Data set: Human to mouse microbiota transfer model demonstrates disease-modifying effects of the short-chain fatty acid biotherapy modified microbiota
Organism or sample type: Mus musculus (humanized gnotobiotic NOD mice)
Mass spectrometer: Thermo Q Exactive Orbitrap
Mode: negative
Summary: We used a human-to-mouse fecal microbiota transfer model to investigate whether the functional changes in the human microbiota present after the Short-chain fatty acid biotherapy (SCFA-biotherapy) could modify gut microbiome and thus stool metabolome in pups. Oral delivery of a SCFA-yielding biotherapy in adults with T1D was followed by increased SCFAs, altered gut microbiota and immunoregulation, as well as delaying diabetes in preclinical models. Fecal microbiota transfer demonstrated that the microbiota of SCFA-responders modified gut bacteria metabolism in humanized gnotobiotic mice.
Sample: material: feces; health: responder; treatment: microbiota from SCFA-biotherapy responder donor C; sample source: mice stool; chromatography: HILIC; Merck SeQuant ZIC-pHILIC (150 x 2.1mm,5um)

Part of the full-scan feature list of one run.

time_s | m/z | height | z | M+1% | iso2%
458 | 359.124 | 1.5e6 | - | - | -
458 | 218.046 | 1.5e6 | - | - | -
458 | 197.082 | 1.4e6 | - | - | -
458 | 279.123 | 1.4e6 | - | - | -
458 | 227.083 | 1.4e6 | - | - | -
458 | 429.093 | 1.4e6 | - | - | -
458 | 155.035 | 1.3e6 | - | - | -
459 | 127.040 | 2.9e6 | - | - | -
459 | 298.618 | 2.9e6 | - | - | -
459 | 210.041 | 2.8e6 | - | - | -
459 | 203.083 | 2.7e6 | - | - | -
459 | 204.091 | 2.7e6 | - | - | -
459 | 171.066 | 2.7e6 | - | - | -
459 | 244.082 | 2.6e6 | - | - | -
459 | 212.093 | 2.6e6 | - | - | -
459 | 219.033 | 2.4e6 | - | - | -
459 | 235.152 | 2.3e6 | - | - | -
459 | 225.077 | 2.3e6 | - | - | -
459 | 413.110 | 2.2e6 | - | - | -
459 | 351.156 | 2.1e6 | - | - | -
459 | 261.113 | 2.1e6 | - | - | -
459 | 294.148 | 2.1e6 | - | - | -
459 | 159.030 | 2.0e6 | - | - | -
459 | 337.092 | 2.0e6 | - | - | -
459 | 301.093 | 2.0e6 | - | - | -
459 | 216.078 | 1.9e6 | - | - | -
459 | 119.017 | 1.8e6 | - | - | -
459 | 260.057 | 1.7e6 | - | - | -
459 | 153.056 | 1.7e6 | - | - | -
459 | 234.024 | 1.6e6 | - | - | -
459 | 115.040 | 1.6e6 | - | - | -
459 | 197.093 | 1.6e6 | - | - | -
459 | 350.088 | 1.5e6 | - | - | -
459 | 284.114 | 1.5e6 | - | - | -
460 | 504.176 | 2.8e6 | - | - | -
460 | 596.240 | 2.8e6 | - | - | -
460 | 172.061 | 2.8e6 | - | - | -
460 | 186.077 | 2.6e6 | - | - | -
460 | 318.066 | 2.5e6 | - | - | -
460 | 329.608 | 2.3e6 | - | - | -
460 | 235.082 | 2.3e6 | - | - | -
460 | 114.056 | 2.2e6 | - | - | -
460 | 319.576 | 2.1e6 | - | - | -
460 | 209.082 | 1.9e6 | - | - | -
460 | 289.093 | 1.8e6 | - | - | -
460 | 365.134 | 1.8e6 | - | - | -
460 | 174.097 | 1.8e6 | - | - | -
460 | 123.045 | 1.8e6 | - | - | -
460 | 195.033 | 1.7e6 | - | - | -
460 | 297.060 | 1.6e6 | - | - | -
460 | 229.108 | 1.5e6 | - | - | -
461 | 247.118 | 2.8e6 | - | - | -
461 | 311.077 | 2.8e6 | - | - | -
461 | 289.165 | 2.5e6 | - | - | -
461 | 241.035 | 2.4e6 | - | - | -
461 | 175.061 | 2.2e6 | - | - | -
461 | 144.066 | 2.0e6 | - | - | -
461 | 255.051 | 1.9e6 | - | - | -
461 | 211.081 | 1.8e6 | - | - | -
461 | 299.073 | 1.8e6 | - | - | -
461 | 338.088 | 1.6e6 | - | - | -
462 | 284.077 | 1.3e6 | - | - | -
462 | 609.144 | 1.2e6 | - | - | -
462 | 503.231 | 1.1e6 | - | - | -
463 | 220.072 | 2.5e6 | - | - | -
463 | 285.061 | 2.5e6 | - | - | -
463 | 230.065 | 1.8e6 | - | - | -
463 | 145.050 | 1.7e6 | - | - | -
463 | 230.076 | 1.7e6 | - | - | -
463 | 221.012 | 1.5e6 | - | - | -
463 | 178.026 | 1.2e6 | - | - | -
463 | 354.065 | 9.5e5 | - | - | -
463 | 183.030 | 9.3e5 | - | - | -
463 | 267.087 | 7.9e5 | - | - | -
463 | 261.087 | 7.8e5 | - | - | -
464 | 212.056 | 2.9e6 | - | - | -
464 | 639.156 | 2.6e6 | - | - | -
464 | 415.178 | 7.5e5 | - | - | -
464 | 177.077 | 6.5e5 | - | - | -
464 | 549.236 | 9.1e5 | - | - | -
465 | 249.087 | 2.0e6 | - | - | -
465 | 381.191 | 7.7e5 | - | - | -
465 | 210.992 | 6.3e5 | - | - | -
465 | 245.024 | 5.1e5 | - | - | -
466 | 166.014 | 8.9e5 | - | - | -
466 | 183.077 | 4.2e5 | - | - | -
467 | 265.107 | 6.3e5 | - | - | -
467 | 236.105 | 5.4e5 | - | - | -
467 | 396.101 | 4.6e5 | - | - | -
468 | 281.248 | 1.9e6 | - | - | -
468 | 190.018 | 1.3e6 | - | - | -
468 | 315.108 | 1.1e6 | - | - | -
468 | 368.133 | 6.7e5 | - | - | -
468 | 328.103 | 5.9e5 | - | - | -
468 | 219.123 | 4.8e5 | - | - | -
468 | 417.081 | 4.4e5 | - | - | -
468 | 333.191 | 3.9e5 | - | - | -
469 | 356.098 | 7.5e5 | - | - | -
469 | 137.035 | 6.3e5 | - | - | -
469 | 245.057 | 5.0e5 | - | - | -
